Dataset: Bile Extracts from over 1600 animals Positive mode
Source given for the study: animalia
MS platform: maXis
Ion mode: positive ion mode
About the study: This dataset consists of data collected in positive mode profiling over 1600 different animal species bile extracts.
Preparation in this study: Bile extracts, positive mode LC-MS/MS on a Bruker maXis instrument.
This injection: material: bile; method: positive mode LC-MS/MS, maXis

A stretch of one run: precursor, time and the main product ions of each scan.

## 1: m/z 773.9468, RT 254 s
strong, over 15%:
337.2519,462.2664,463.2695,480.2762,481.2809,498.2871
weak, up to 15%:
464.2680,482.2794,499.2902,516.2990

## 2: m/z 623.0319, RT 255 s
strong, over 15%:
393.9712,455.9878,475.9938,477.9894,540.0071,558.0177,623.0323
weak, up to 15%:
331.9545,413.9797,415.9702

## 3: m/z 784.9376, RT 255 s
strong, over 15%:
337.2498,462.2664,463.2704,480.2764,481.2801,498.2862,520.2687,538.2800,539.2837
weak, up to 15%:
540.2825

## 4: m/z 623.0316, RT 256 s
strong, over 15%:
393.9716,413.9758,455.9875,475.9933,477.9886,540.0050,558.0182,623.0323
weak, up to 15%:
415.9709,541.0116

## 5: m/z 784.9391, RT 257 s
strong, over 15%:
337.2535,462.2654,463.2703,480.2769,498.2888,520.2682,538.2791,539.2833
weak, up to 15%:
481.2822,540.2860

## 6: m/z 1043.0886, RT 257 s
strong, over 15%:
462.2666,480.2763,481.2801,498.2867,499.2938,516.2990,538.2817,539.2828,1031.5959,1032.5925

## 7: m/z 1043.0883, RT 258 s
strong, over 15%:
462.2654,463.2715,480.2751,498.2864,499.2952,516.2966,538.2817,539.2874,1031.5985
weak, up to 15%:
1032.5973

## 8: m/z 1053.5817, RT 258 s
strong, over 15%:
462.2685,480.2778,498.2899,538.2799,539.2832,1053.5793
weak, up to 15%:
463.2711,516.2960,520.2716,540.2810

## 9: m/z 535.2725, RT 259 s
strong, over 15%:
148.0049,337.2521,395.2555,413.2661,462.2673,463.2659,484.2484,500.2081,502.2614,520.2670

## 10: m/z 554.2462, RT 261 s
strong, over 15%:
536.2338,554.2454
weak, up to 15%:
148.0053,484.2569,500.2171,502.2386,518.2224,519.2410,537.2355,538.2355

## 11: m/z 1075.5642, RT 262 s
strong, over 15%:
462.2650,480.2750,481.2824,498.2914,516.3003,538.2826,539.2902,560.2645,561.2673,1075.5703

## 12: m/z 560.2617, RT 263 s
strong, over 15%:
560.2617
weak, up to 15%:
148.0005,159.1181,244.0254,337.2428,524.2369,554.2555,558.1772,558.2267,558.2711

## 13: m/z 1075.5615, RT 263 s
strong, over 15%:
462.2686,463.2719,480.2848,481.2827,498.2935,516.2963,538.2838,560.2623,561.2633,1075.5519

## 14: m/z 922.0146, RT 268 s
strong, over 15%:
922.0060
weak, up to 15%:
542.2565,554.2520,560.2493,600.2925,655.1239

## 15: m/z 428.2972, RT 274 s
strong, over 15%:
119.0851,135.1169,157.0333,203.1848,249.1896,267.2001,271.2133,285.2094,323.2191,428.2981

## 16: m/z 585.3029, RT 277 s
strong, over 15%:
487.3396,505.3475,506.3457
weak, up to 15%:
148.0018,429.3025,469.3209,487.2303,488.3414,505.2376,507.3525

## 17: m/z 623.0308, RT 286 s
strong, over 15%:
393.9713,415.9721,455.9877,475.9930,477.9895,540.0065,558.0191,623.0320
weak, up to 15%:
413.9748,541.0081

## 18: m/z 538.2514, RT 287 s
strong, over 15%:
520.2413,538.2479
weak, up to 15%:
148.0053,484.2469,502.2190,503.2231,504.2067,504.2401,521.2347,522.2435

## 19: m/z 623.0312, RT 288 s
strong, over 15%:
393.9688,415.9742,455.9871,475.9908,477.9900,540.0056,541.0084,558.0171,623.0316
weak, up to 15%:
413.9752

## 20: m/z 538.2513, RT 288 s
strong, over 15%:
502.2310,520.2388,538.2501
weak, up to 15%:
148.0051,399.3363,400.2986,484.2435,503.2391,521.2438,522.2485

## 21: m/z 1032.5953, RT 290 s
strong, over 15%:
464.2805,465.2834,482.2919,500.3040
weak, up to 15%:
465.2102,466.2784,475.3400,483.2981,501.3090,522.2900

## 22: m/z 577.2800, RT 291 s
strong, over 15%:
577.2754
weak, up to 15%:
142.9397,144.9365,148.0050,457.3227,524.2495,524.2845,538.2476,556.2209,556.2761

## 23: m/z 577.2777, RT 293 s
strong, over 15%:
142.9395,577.2797
weak, up to 15%:
148.0088,184.0723,457.3238,504.3114,524.2778,526.3002,538.2399,556.2654

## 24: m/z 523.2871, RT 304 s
strong, over 15%:
147.9999,486.2730,523.2881
weak, up to 15%:
185.0417,227.1250,246.0739,445.3286,487.2495,487.2820,504.2541

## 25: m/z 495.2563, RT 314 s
strong, over 15%:
251.0856,495.2521
weak, up to 15%:
147.1132,149.0279,184.0789,193.0497,337.2560,417.3381,437.2617,438.2583

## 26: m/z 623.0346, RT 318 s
strong, over 15%:
393.9722,415.9689,455.9860,475.9924,477.9889,540.0035,558.0170,623.0329
weak, up to 15%:
331.9543,413.9724

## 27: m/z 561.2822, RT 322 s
strong, over 15%:
142.9424,561.2828
weak, up to 15%:
144.9371,148.0030,160.9455,527.2315,527.2845,528.3184,556.2466,559.2405

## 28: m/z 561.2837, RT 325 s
strong, over 15%:
142.9393,561.2812
weak, up to 15%:
105.0703,148.0042,161.1380,441.3315,506.3402,526.2832,526.3371,528.3160

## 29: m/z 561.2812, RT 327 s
strong, over 15%:
142.9374,148.0060,561.2813
weak, up to 15%:
144.9378,160.9505,247.1048,441.3403,526.2879,528.2958,546.2861

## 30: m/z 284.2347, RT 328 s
strong, over 15%:
157.0909,284.2363
weak, up to 15%:
158.0848,170.0792,170.0996,171.0938,184.1141,185.1188,228.1470,228.1706
